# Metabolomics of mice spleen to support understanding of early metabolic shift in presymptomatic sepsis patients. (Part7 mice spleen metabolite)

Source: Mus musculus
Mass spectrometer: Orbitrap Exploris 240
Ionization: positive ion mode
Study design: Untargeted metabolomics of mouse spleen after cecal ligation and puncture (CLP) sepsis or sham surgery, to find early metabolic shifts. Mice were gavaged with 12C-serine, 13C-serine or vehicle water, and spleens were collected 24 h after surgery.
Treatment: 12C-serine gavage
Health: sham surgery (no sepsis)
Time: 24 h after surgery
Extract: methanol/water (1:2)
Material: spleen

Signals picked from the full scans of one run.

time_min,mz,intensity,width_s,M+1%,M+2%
6.20,289.116,1.4e6,3,12,-
6.20,316.127,1.2e6,3,-,-
6.20,274.176,1.1e6,3,10,-
6.20,649.346,7.6e5,3,93,-
6.20,446.232,7.5e5,3,38,-
6.20,401.203,4.8e5,3,-,-
6.20,282.142,4.1e5,3,-,-
6.20,326.169,3.2e5,5,-,-
6.20,260.160,2.9e5,2,-,-
6.20,120.081,2.8e5,5,-,-
6.20,973.515,2.3e5,3,-,-
6.21,265.122,1.6e6,3,-,-
6.21,379.877,1.2e6,3,59,-
6.21,501.972,1.1e6,3,80,-
6.21,431.706,8.4e5,3,42,-
6.21,168.099,7.9e5,3,-,-
6.21,243.134,5.4e5,3,-,-
6.21,580.302,4.4e5,3,64,-
6.21,304.186,3.8e5,4,-,-
6.21,613.583,3.6e5,3,-,-
6.21,261.144,3.6e5,3,-,-
6.21,402.234,3.1e5,3,-,-
6.21,572.312,3.0e5,3,-,-
6.21,387.297,2.4e5,4,-,-
6.21,499.324,2.1e5,3,-,-
6.21,752.956,2.0e5,3,-,-
6.21,472.324,1.8e5,5,-,-
6.22,233.150,1.7e6,3,-,-
6.22,534.290,9.2e5,3,113,-
6.22,800.932,8.1e5,3,107,-
6.22,599.390,5.2e5,3,35,-
6.22,300.700,2.9e5,3,-,-
6.22,308.197,2.7e5,3,-,-
6.22,374.238,2.5e5,3,-,-
6.23,439.211,1.6e6,3,78,-
6.23,572.813,1.0e6,3,-,-
6.23,763.082,9.1e5,3,143,-
6.23,507.724,7.2e5,3,55,-
6.23,572.563,7.0e5,3,92,-
6.23,562.290,3.5e5,3,-,-
6.23,734.112,2.8e5,3,-,-
6.23,573.313,2.8e5,3,-,-
6.23,866.896,2.5e5,3,-,-
6.23,523.692,2.4e5,3,-,-
6.23,343.216,2.2e5,3,-,-
6.23,539.650,1.7e5,3,96,-
6.24,553.822,1.3e6,3,36,-
6.24,553.572,1.2e6,3,74,-
6.24,278.197,4.5e5,3,-,-
6.24,755.733,4.3e5,3,-,-
6.24,555.386,3.6e5,3,-,-
6.24,688.692,2.0e5,3,-,-
6.24,725.664,1.8e5,3,-,-
6.25,700.070,1.6e6,3,118,-
6.25,277.118,1.4e6,3,-,-
6.25,295.129,1.4e6,3,-,-
6.25,261.127,1.2e6,3,-,-
6.25,239.137,5.7e5,2,-,-
6.25,607.078,5.6e5,3,-,-
6.25,314.208,5.5e5,3,-,-
6.25,606.827,4.5e5,3,85,-
6.25,625.788,4.4e5,3,72,-
6.25,650.362,4.1e5,3,-,-
6.25,332.218,3.8e5,3,-,-
6.25,486.273,3.6e5,3,-,-
6.25,641.756,3.1e5,3,88,-
6.25,417.527,2.9e5,3,70,-
6.25,372.187,2.9e5,3,-,-
6.25,354.200,2.4e5,3,-,-
6.25,391.197,2.2e5,3,-,-
6.25,343.198,2.1e5,4,-,-
6.25,525.554,2.0e5,3,-,-
6.25,416.756,1.9e5,3,-,-
6.25,187.144,1.6e5,5,-,-
6.25,722.159,1.6e5,3,-,-
6.27,523.293,1.8e6,3,64,-
6.27,604.830,1.7e6,3,54,-
6.27,538.962,8.9e5,3,82,-
6.27,761.439,6.8e5,3,132,-
6.27,408.685,6.4e5,3,-,-
6.27,296.158,5.7e5,3,-,-
6.27,297.144,5.3e5,3,-,-
6.27,797.085,3.7e5,3,-,-
6.27,384.771,3.6e5,3,-,-
6.27,499.822,3.5e5,3,-,-
6.27,807.939,3.3e5,2,98,-
6.27,470.783,3.1e5,3,-,-
6.27,525.305,2.6e5,3,-,-
6.27,593.337,1.7e5,3,-,-
6.27,597.813,1.7e5,3,-,-
6.27,541.804,1.7e5,3,-,-
6.28,762.426,1.0e6,3,80,-
6.28,804.442,6.9e5,3,69,-
6.28,566.076,5.2e5,3,-,-
6.28,246.170,4.3e5,3,-,-
6.28,572.071,4.1e5,3,-,-
6.28,565.825,3.8e5,3,92,-
6.28,209.138,3.8e5,4,-,-
6.28,729.081,3.8e5,3,118,-
6.28,632.080,3.7e5,3,-,-
6.28,754.098,3.7e5,3,94,-
6.28,842.771,3.4e5,3,-,-
6.28,495.250,3.2e5,2,-,-
6.28,704.741,3.0e5,3,99,-
6.28,447.229,2.5e5,3,-,-
6.28,527.282,2.1e5,3,-,-
6.28,558.812,1.6e5,3,67,-
6.29,263.139,1.7e6,3,15,-
6.29,757.420,8.9e5,3,155,-
6.29,643.300,8.7e5,3,65,-
6.29,315.132,5.5e5,3,-,-
6.29,641.855,5.5e5,3,-,-
6.29,555.314,5.3e5,4,-,-
6.29,641.604,4.0e5,3,91,-
6.29,573.817,3.4e5,3,51,-
6.29,659.269,3.3e5,3,83,-
6.29,70.313,3.1e5,3,-,-
6.29,498.293,3.1e5,3,-,-
6.29,397.245,2.5e5,5,-,-
6.29,855.470,2.4e5,3,86,-
6.29,515.355,2.1e5,3,-,-
6.29,423.260,1.9e5,5,-,-
6.29,714.099,1.6e5,3,151,-
6.30,275.160,7.6e5,7,-,-
6.30,507.912,5.4e5,3,80,-
6.30,561.320,5.3e5,3,63,-
6.30,527.355,4.6e5,3,-,-
6.30,761.365,4.6e5,3,93,-
6.30,518.558,4.1e5,3,-,-
6.30,777.332,3.6e5,3,89,-
6.30,643.379,2.4e5,5,-,-
6.30,330.213,2.1e5,4,-,-
6.31,324.189,1.1e6,3,16,-
6.31,358.207,5.6e5,3,-,-
6.31,441.788,4.4e5,4,44,-
6.31,743.791,4.2e5,3,106,-
6.31,403.713,3.7e5,3,-,-
6.31,346.713,2.5e5,3,-,-
6.31,430.303,2.2e5,4,-,-
6.31,743.098,2.2e5,3,-,-
6.31,520.964,2.1e5,3,82,-
6.31,786.766,1.8e5,3,-,-
6.32,267.134,1.8e6,3,14,-
6.32,330.142,1.6e6,3,-,-
6.32,700.839,1.4e6,3,86,-
6.32,213.160,1.2e6,3,-,-
6.32,658.690,1.1e6,3,95,-
6.32,496.276,1.0e6,3,67,-
6.32,86.096,7.7e5,3,-,-
6.32,477.251,7.2e5,3,54,-
6.32,132.102,7.2e5,3,-,-
6.32,532.371,6.9e5,3,-,-
6.32,331.095,6.5e5,3,-,-
6.32,185.165,5.3e5,3,-,-
6.32,232.167,4.8e5,3,-,-
6.32,187.108,4.8e5,4,-,-
6.32,269.126,4.7e5,3,-,-
6.32,552.337,4.7e5,3,-,-
6.32,338.148,4.7e5,5,-,-
6.32,227.175,3.5e5,5,-,-
6.32,687.369,3.1e5,3,-,-
6.32,563.261,1.9e5,4,-,-
6.32,548.269,1.7e5,3,-,-
6.32,70.065,1.7e5,5,-,-
6.32,535.824,1.6e5,3,-,-
6.33,380.218,1.5e6,3,-,-
6.33,492.298,1.2e6,3,52,-
6.33,295.165,1.1e6,3,-,-
6.33,381.729,1.1e6,3,46,-
6.33,665.109,1.0e6,3,45,-
6.33,467.286,9.5e5,2,-,-
6.33,527.892,8.0e5,2,-,-
6.33,781.771,7.2e5,3,108,-
6.33,452.730,7.1e5,3,54,-
6.33,766.111,6.7e5,3,82,-
6.33,664.859,6.6e5,3,104,-
6.33,672.842,6.4e5,3,94,-
6.33,665.321,5.5e5,3,105,-
6.33,886.476,5.2e5,3,-,-
6.33,467.225,5.1e5,3,-,-
6.33,73.291,4.4e5,3,-,-
6.33,574.835,4.3e5,3,-,-
6.33,575.085,4.2e5,2,-,-
6.33,528.293,4.1e5,3,-,-
6.33,475.277,3.9e5,3,-,-
6.33,909.229,3.6e5,3,-,-
6.33,239.137,3.5e5,4,-,-
6.33,289.116,3.5e5,3,-,-
6.33,727.383,2.9e5,3,-,-
6.33,169.086,2.0e5,6,-,-
6.33,678.339,2.0e5,3,-,-
6.33,211.144,2.0e5,6,-,-
6.33,468.104,1.6e5,5,-,-
6.34,259.105,1.4e6,3,-,-
6.34,557.946,1.3e6,3,96,-
6.34,574.641,1.0e6,3,73,-
6.34,486.569,7.8e5,3,63,-
6.34,443.883,7.4e5,3,69,-
6.34,269.095,7.2e5,3,-,-
6.34,729.349,6.9e5,3,74,-
